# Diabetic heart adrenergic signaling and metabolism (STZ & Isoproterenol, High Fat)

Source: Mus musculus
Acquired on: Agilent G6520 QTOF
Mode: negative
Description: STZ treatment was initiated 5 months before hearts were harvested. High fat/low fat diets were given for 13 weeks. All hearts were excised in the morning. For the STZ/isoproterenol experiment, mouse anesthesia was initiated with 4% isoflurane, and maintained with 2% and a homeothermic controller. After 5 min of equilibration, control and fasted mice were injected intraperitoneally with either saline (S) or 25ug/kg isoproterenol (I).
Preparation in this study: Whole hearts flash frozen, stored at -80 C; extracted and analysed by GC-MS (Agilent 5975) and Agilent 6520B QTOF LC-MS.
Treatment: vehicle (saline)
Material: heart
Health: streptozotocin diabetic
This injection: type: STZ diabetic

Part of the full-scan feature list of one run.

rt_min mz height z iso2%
17.51 248.960 8.6e2 - -
17.52 194.901 1.5e3 - -
17.52 156.936 9.1e2 - -
17.52 488.262 8.7e2 - -
17.54 463.261 8.1e2 - -
17.61 463.254 1.2e3 - -
17.64 116.951 9.0e2 - -
17.64 501.248 8.9e2 - -
17.69 581.344 9.9e2 - -
17.72 449.272 1.2e3 - -
17.77 434.280 1.3e3 - -
17.77 198.942 1.3e3 - -
17.79 447.255 1.3e3 - -
17.79 336.882 1.1e3 - -
17.81 174.947 1.1e3 - -
17.86 463.249 9.4e2 - -
17.87 959.940 1.1e3 - -
17.90 116.952 9.8e2 - -
17.92 275.207 9.4e2 - -
17.94 325.007 1.7e3 - -
17.97 203.056 1.3e3 - -
18.00 234.911 3.2e3 - -
18.00 217.073 1.4e3 - -
18.05 214.903 1.8e3 - -
18.05 435.270 8.6e2 - -
18.07 194.900 1.7e3 - -
18.09 173.948 1.4e3 - -
18.09 938.967 9.5e2 - -
18.10 503.256 1.1e3 - -
18.12 433.278 3.3e3 - -
18.12 229.071 3.2e3 - -
18.14 288.896 3.6e3 - -
18.14 239.022 2.6e3 - -
18.14 231.086 1.4e3 - -
18.14 257.912 9.9e2 - -
18.15 449.271 1.1e3 - -
18.17 194.897 1.8e3 - -
18.19 287.895 1.0e3 - -
18.20 447.044 1.4e3 - -
18.22 254.041 1.2e3 - -
18.22 463.017 9.0e2 - -
18.24 274.039 1.1e3 - -
18.25 196.893 1.5e3 - -
18.27 352.066 2.1e3 - -
18.27 304.048 8.7e2 - -
18.29 352.069 1.6e3 - -
18.29 268.887 1.2e3 - -
18.30 253.038 4.9e3 - -
18.30 295.048 1.1e3 - -
18.30 359.108 9.1e2 - -
18.30 259.114 8.5e2 - -
18.30 243.085 8.4e2 - -
18.32 319.065 2.5e3 - -
18.32 281.032 1.8e3 - -
18.32 257.911 8.8e2 - -
18.35 233.912 3.7e3 - -
18.35 210.920 2.6e3 - -
18.35 136.928 2.1e3 - -
18.35 434.279 9.8e2 - -
18.35 275.207 9.3e2 - -
18.37 247.033 1.2e3 - -
18.37 294.875 9.0e2 - -
18.37 435.265 8.8e2 - -
18.39 364.873 1.9e3 1 48
18.39 112.981 1.2e3 - -
18.39 272.871 1.0e3 - -
18.39 391.142 9.7e2 - -
18.39 312.891 8.3e2 - -
18.40 463.251 1.0e3 - -
18.40 408.261 8.3e2 - -
18.42 329.016 3.8e3 - -
18.42 245.101 1.8e3 - -
18.42 350.998 8.6e2 - -
18.42 488.262 8.3e2 - -
18.42 160.832 8.2e2 - -
18.44 194.896 1.8e3 - -
18.44 345.075 1.1e3 - -
18.45 315.028 1.8e3 - -
18.45 263.098 8.4e2 - -
18.47 407.263 3.2e3 - -
18.47 292.878 2.7e3 - -
18.47 310.887 1.7e3 - -
18.49 325.013 1.1e3 - -
18.50 309.088 1.6e3 - -
18.50 287.898 1.5e3 - -
18.52 194.900 1.5e3 - -
18.54 345.091 1.3e3 - -
18.54 828.962 1.2e3 - -
18.54 174.946 1.2e3 - -
18.55 377.120 1.6e3 - -
18.55 204.902 9.0e2 - -
18.57 227.058 9.1e2 - -
18.58 245.082 1.3e3 - -
18.58 247.029 9.2e2 - -
18.60 189.046 1.7e3 - -
18.60 393.118 1.4e3 - -
18.60 293.877 8.6e2 - -
18.63 261.061 2.5e3 - -
18.63 233.066 1.6e3 - -
18.63 145.051 1.0e3 - -
18.65 229.073 9.0e2 - -
18.65 144.057 8.7e2 - -
18.65 488.267 8.4e2 - -
18.67 71.009 2.0e3 - -
18.68 343.991 1.6e3 - -
18.70 258.908 2.6e3 - -
18.70 603.937 1.1e3 - -
18.70 275.204 9.3e2 - -
18.70 289.040 8.4e2 - -
18.72 156.021 1.3e3 - -
18.72 540.033 8.4e2 - -
18.73 283.249 1.4e3 - -
18.73 205.060 1.4e3 - -
18.73 322.031 9.7e2 - -
18.75 88.034 1.6e3 - -
18.75 116.954 1.1e3 - -
18.75 257.914 8.7e2 - -
18.77 461.253 1.9e3 - -
18.77 176.035 1.2e3 - -
18.78 114.012 2.2e3 - -
18.82 628.030 3.0e3 - -
18.82 161.036 2.2e3 - -
18.82 629.109 1.6e3 - -
18.83 189.048 1.2e3 - -
18.83 447.254 8.4e2 - -
18.85 644.005 1.5e3 1 -
18.87 126.048 3.3e3 - -
18.87 145.044 3.1e3 - -
18.87 177.029 2.3e3 - -
18.88 250.990 3.0e3 - -
18.88 328.967 2.4e3 1 -
18.88 103.033 2.1e3 - -
18.88 160.038 9.4e2 - -
18.90 536.050 1.5e3 - -
18.90 226.004 1.3e3 - -
18.90 217.095 1.0e3 - -
18.90 280.223 8.3e2 - -
18.90 336.879 8.2e2 - -
18.92 173.071 2.0e3 - -
18.92 211.045 1.2e3 - -
18.93 303.038 1.1e3 - -
18.97 288.028 1.2e3 - -
18.98 300.035 3.1e3 - -
18.98 73.024 1.3e3 - -
18.98 74.019 1.2e3 - -
18.98 275.209 9.7e2 - -
18.98 201.102 9.3e2 - -
19.00 313.955 2.0e3 - -
19.00 157.003 1.5e3 - -
19.00 240.989 1.1e3 - -
19.02 349.006 3.7e3 1 -
19.02 170.960 1.7e3 - -
19.02 174.959 1.2e3 - -
19.03 154.985 3.5e3 - -
19.03 235.979 3.2e3 - -
19.03 157.002 1.4e3 - -
19.03 138.982 1.3e3 - -
19.03 348.008 1.1e3 - -
19.03 447.256 9.1e2 - -
19.03 542.045 8.3e2 - -
19.05 565.026 4.6e3 1 -
19.05 159.002 2.7e3 - -
19.05 278.024 2.3e3 - -
19.05 386.952 1.6e3 - -
19.05 136.977 1.4e3 - -
19.05 535.014 8.1e2 - -
19.07 289.008 2.3e3 - -
19.07 72.988 1.2e3 - -
19.07 136.021 1.1e3 - -
19.07 316.952 9.3e2 - -
19.08 587.006 1.1e3 - -
19.08 215.118 9.1e2 - -
19.10 238.975 9.5e2 - -
19.10 134.886 8.3e2 - -
19.12 138.978 1.2e3 - -
19.15 315.952 1.4e3 - -
19.17 275.206 8.8e2 - -
19.18 283.251 1.3e3 - -
19.20 292.884 8.2e2 - -
19.20 390.237 8.1e2 - -
19.23 147.021 3.2e3 - -
19.23 598.011 1.8e3 - -
19.23 395.071 1.7e3 - -
19.25 156.933 8.1e2 - -
19.26 582.039 3.3e3 1 -
19.26 208.924 2.3e3 - -
19.28 261.025 1.8e3 - -
19.28 288.896 1.7e3 - -
19.30 338.051 3.3e3 - -
19.30 481.087 2.9e3 1 -
19.30 146.036 1.0e3 - -
19.30 272.870 8.2e2 - -
19.31 392.933 1.8e3 - -
19.31 288.954 1.7e3 - -
19.31 354.043 1.2e3 - -
19.31 247.038 9.9e2 - -
19.31 160.952 9.8e2 - -
19.33 286.955 3.0e3 - -
19.33 480.990 2.1e3 - -
19.33 410.946 1.1e3 - -
19.33 309.086 1.1e3 - -
19.33 332.969 1.1e3 - -
19.35 444.913 2.0e3 - -
19.35 348.929 1.4e3 - -
19.35 174.943 1.3e3 - -
19.35 311.005 8.9e2 - -
19.35 540.906 8.6e2 - -
19.36 462.926 3.3e3 - -
19.36 489.021 1.7e3 - -
19.36 302.939 1.5e3 - -
19.36 316.964 1.3e3 1 -
19.36 438.960 1.3e3 - -
19.36 618.060 8.9e2 - -
19.38 422.989 2.7e3 - -
19.38 402.011 2.1e3 - -
19.38 351.040 1.5e3 - -
19.38 444.919 1.4e3 - -
19.38 1035.968 9.7e2 - -
19.38 252.944 9.0e2 - -
19.40 192.978 4.7e3 - -
19.40 78.953 3.5e3 - -
19.40 424.955 1.5e3 - -
19.41 300.034 4.9e3 - -
19.41 305.026 9.0e2 - -
19.43 230.947 1.4e3 - -
19.43 380.957 1.1e3 - -
19.45 364.987 2.2e3 - -
19.45 344.004 2.0e3 - -
19.45 230.950 1.1e3 - -
19.45 152.985 9.2e2 - -
19.46 404.921 2.8e3 1 -
19.46 391.554 2.1e3 2 -
19.46 807.095 1.9e3 - -
19.46 290.927 1.7e3 - -
19.46 272.873 1.3e3 - -
19.48 437.039 1.8e3 - -
19.48 431.018 1.7e3 - -
19.48 822.075 1.5e3 - -
19.48 463.250 8.6e2 - -
19.50 264.027 1.1e3 - -
19.50 196.893 8.4e2 - -
19.51 290.019 1.1e3 - -
19.53 554.090 1.4e3 - -
19.53 129.012 1.2e3 - -
19.55 481.026 2.4e3 - -
19.55 358.076 1.4e3 - -
19.55 332.968 1.1e3 - -
19.56 286.950 2.4e3 - -
19.56 288.897 2.2e3 - -
19.56 270.954 1.9e3 - -
19.56 495.043 8.9e2 - -
19.56 302.926 8.5e2 - -
19.60 198.990 9.9e2 - -
19.61 234.909 2.1e3 - -
19.61 138.932 1.2e3 - -
19.61 295.080 1.1e3 - -
19.61 423.257 8.2e2 - -
19.63 134.039 3.5e3 - -
19.63 206.057 2.7e3 - -
19.65 272.870 1.3e3 - -
19.65 266.077 9.9e2 - -
19.65 275.010 9.4e2 - -
19.66 110.979 2.7e3 - -
19.66 326.894 2.7e3 - -
19.66 194.897 2.3e3 - -
19.66 188.953 2.2e3 - -
19.66 564.029 1.7e3 1 -
19.66 248.918 1.2e3 - -
19.68 188.950 1.8e3 - -
19.68 480.049 1.4e3 - -
19.68 213.001 1.0e3 - -
19.70 252.902 4.2e3 - -
19.70 118.934 3.7e3 - -
19.70 330.875 1.1e3 - -
19.70 1017.926 8.6e2 - -
19.71 731.068 2.1e3 - -
19.71 420.979 1.1e3 - -
19.71 257.913 1.1e3 - -
19.71 435.049 8.8e2 - -
19.71 216.897 8.4e2 - -
19.73 134.906 1.9e3 - -
19.73 324.931 1.6e3 - -
19.75 236.011 4.0e3 - -
19.75 747.041 1.1e3 - -
19.76 478.964 2.0e3 - -
19.76 344.995 1.5e3 - -
19.76 338.032 1.2e3 - -
19.78 386.017 2.3e3 1 -
19.78 504.057 2.0e3 1 -
19.78 661.103 1.5e3 1 -
19.78 400.990 1.5e3 - -
19.78 935.145 9.5e2 - -
19.80 655.083 4.6e3 1 19
19.80 272.075 3.6e3 1 -
19.80 338.036 1.1e3 - -
19.80 693.040 9.5e2 - -
19.80 435.263 8.6e2 - -
19.81 671.057 3.5e3 1 20
19.81 230.010 2.4e3 - -
19.81 171.056 1.9e3 - -
19.81 197.945 9.4e2 - -
19.81 290.935 8.7e2 - -
19.81 354.028 8.6e2 - -
19.83 336.883 1.7e3 - -
19.83 247.034 1.7e3 - -
19.83 307.064 1.5e3 - -
19.83 127.069 1.1e3 - -
19.83 348.901 1.1e3 - -
19.83 677.067 9.6e2 1 -
19.84 366.911 2.7e3 1 -
19.84 270.927 1.6e3 - -
19.84 308.060 8.5e2 - -
19.86 258.908 3.9e3 - -
19.86 287.937 2.1e3 - -
19.86 88.982 1.0e3 - -
19.86 289.934 9.8e2 - -
19.88 198.944 3.4e3 - -
19.88 449.272 9.8e2 - -
19.89 455.079 3.2e3 1 -
19.89 174.945 1.1e3 - -
19.91 210.920 1.8e3 - -
19.91 214.903 1.5e3 - -
19.91 196.893 1.1e3 - -
19.93 208.924 4.6e3 - -
19.93 233.912 3.0e3 - -
19.93 274.867 8.7e2 - -
19.94 234.911 2.6e3 - -
19.94 292.878 2.5e3 - -
19.94 310.887 1.5e3 1 -
19.94 366.902 1.2e3 - -
19.94 643.094 1.2e3 1 -
19.94 959.940 8.9e2 - -
19.96 364.872 1.2e3 - -
19.96 408.264 8.4e2 - -
19.98 173.947 1.2e3 - -
20.01 194.896 2.3e3 - -
20.03 230.985 2.8e3 1 -
20.06 138.972 1.1e3 - -
20.06 386.004 1.1e3 - -
20.06 527.988 9.7e2 - -
20.06 449.015 8.5e2 - -
20.08 419.971 3.1e3 - -
20.08 428.028 2.8e3 - -
20.08 423.012 1.9e3 - -
20.08 251.116 1.7e3 - -
20.08 603.940 1.2e3 - -
20.08 775.026 8.6e2 - -
20.08 513.026 8.4e2 - -
20.09 445.964 1.2e3 - -
20.09 773.035 8.3e2 - -
20.11 426.002 1.9e3 - -
20.11 509.976 1.6e3 1 -
20.13 579.968 4.8e3 1 28
20.13 731.049 4.2e3 1 16
20.13 450.014 3.5e3 1 -
20.13 1062.133 1.7e3 1 31
20.13 194.899 1.6e3 - -
20.13 150.971 1.4e3 - -
20.13 390.003 1.4e3 - -
20.13 432.002 1.1e3 - -
20.13 707.113 1.0e3 - -
20.13 1040.141 9.7e2 1 -
20.14 210.990 4.8e3 - -
20.14 561.956 4.1e3 1 -
20.14 360.059 3.3e3 - -
20.14 1062.126 2.1e3 1 26
20.14 639.930 1.5e3 - -
20.14 421.968 1.3e3 - -
20.14 701.080 1.3e3 - -
20.14 737.057 1.3e3 - -
20.14 517.012 1.1e3 - -
20.14 730.093 1.1e3 - -
20.14 653.117 1.1e3 1 -
20.14 704.128 1.0e3 1 -
20.14 439.031 1.0e3 - -
20.14 540.096 9.8e2 - -
20.14 483.974 8.9e2 - -
20.14 301.949 8.3e2 - -
20.16 576.053 2.4e3 1 -
20.16 516.033 1.2e3 - -
20.16 372.038 1.2e3 - -
20.16 657.944 1.2e3 - -
20.18 604.047 1.9e3 - -
20.18 192.980 1.4e3 - -
20.18 835.031 9.0e2 - -
20.18 851.005 8.7e2 - -
20.19 481.970 4.7e3 - -
20.19 291.072 2.5e3 - -
20.19 588.052 1.9e3 - -
20.19 485.969 1.8e3 - -
20.19 487.974 1.3e3 - -
20.19 813.049 1.3e3 - -
20.19 603.933 1.0e3 - -
20.19 828.975 9.5e2 - -
20.19 564.969 9.1e2 - -
20.19 505.973 8.4e2 - -
20.21 459.031 2.0e3 - -
20.21 585.952 1.4e3 - -
20.21 529.975 9.4e2 - -
20.21 565.947 8.8e2 - -
